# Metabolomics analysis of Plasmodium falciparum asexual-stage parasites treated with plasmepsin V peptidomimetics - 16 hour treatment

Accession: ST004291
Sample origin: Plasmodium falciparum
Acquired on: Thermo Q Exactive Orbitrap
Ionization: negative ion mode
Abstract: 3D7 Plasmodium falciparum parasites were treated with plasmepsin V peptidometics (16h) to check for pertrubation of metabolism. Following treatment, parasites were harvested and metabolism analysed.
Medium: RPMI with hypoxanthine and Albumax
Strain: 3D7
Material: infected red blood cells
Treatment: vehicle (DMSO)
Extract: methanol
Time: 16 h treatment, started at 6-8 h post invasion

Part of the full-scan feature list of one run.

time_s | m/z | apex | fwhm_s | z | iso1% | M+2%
421 | 515.851 | 1.5e5 | 5 | - | - | -
421 | 228.908 | 1.5e5 | 15 | - | - | -
421 | 610.826 | 1.5e5 | 10 | - | - | -
421 | 122.958 | 1.0e5 | 16 | - | - | -
421 | 227.202 | 8.8e4 | 11 | - | - | -
421 | 226.165 | 8.4e4 | 10 | - | - | -
421 | 193.123 | 7.8e4 | 7 | - | - | -
421 | 864.725 | 7.4e4 | 11 | - | - | -
422 | 122.983 | 1.1e5 | 10 | - | - | -
422 | 294.869 | 9.5e4 | 16 | - | - | -
422 | 100.995 | 8.3e4 | 16 | - | - | -
422 | 979.347 | 7.2e4 | 4 | - | - | -
422 | 792.745 | 7.2e4 | 22 | - | - | -
422 | 206.983 | 6.4e4 | 13 | - | - | -
422 | 103.413 | 5.9e4 | 29 | - | - | -
423 | 983.675 | 2.1e5 | 10 | - | - | -
423 | 758.779 | 1.1e5 | 4 | - | - | -
423 | 353.049 | 1.1e5 | 11 | - | - | -
423 | 486.855 | 7.4e4 | 7 | - | - | -
423 | 655.291 | 6.9e4 | 27 | - | - | -
424 | 838.060 | 2.1e5 | 5 | - | - | -
424 | 719.265 | 1.1e5 | 29 | - | - | -
424 | 1001.335 | 9.6e4 | 12 | - | - | -
424 | 180.973 | 6.9e4 | 8 | - | - | -
424 | 931.196 | 6.4e4 | 7 | - | - | -
425 | 789.407 | 1.6e5 | 20 | - | - | -
425 | 873.382 | 1.2e5 | 16 | - | - | -
425 | 152.072 | 6.9e4 | 14 | - | - | -
426 | 719.097 | 8.0e4 | 4 | - | - | -
427 | 633.298 | 1.1e5 | 7 | 2 | 71 | -
427 | 400.814 | 7.9e4 | 8 | - | - | -
428 | 1089.639 | 9.6e4 | 14 | - | - | -
428 | 548.826 | 9.4e4 | 8 | - | - | -
428 | 108.996 | 6.9e4 | 8 | - | - | -
428 | 294.877 | 5.8e4 | 14 | - | - | -
429 | 696.778 | 2.6e5 | 72 | - | - | -
429 | 91.639 | 1.1e5 | 57 | - | - | -
429 | 966.015 | 9.7e4 | 7 | - | - | -
429 | 702.794 | 7.5e4 | 6 | - | - | -
429 | 441.891 | 6.7e4 | 20 | - | - | -
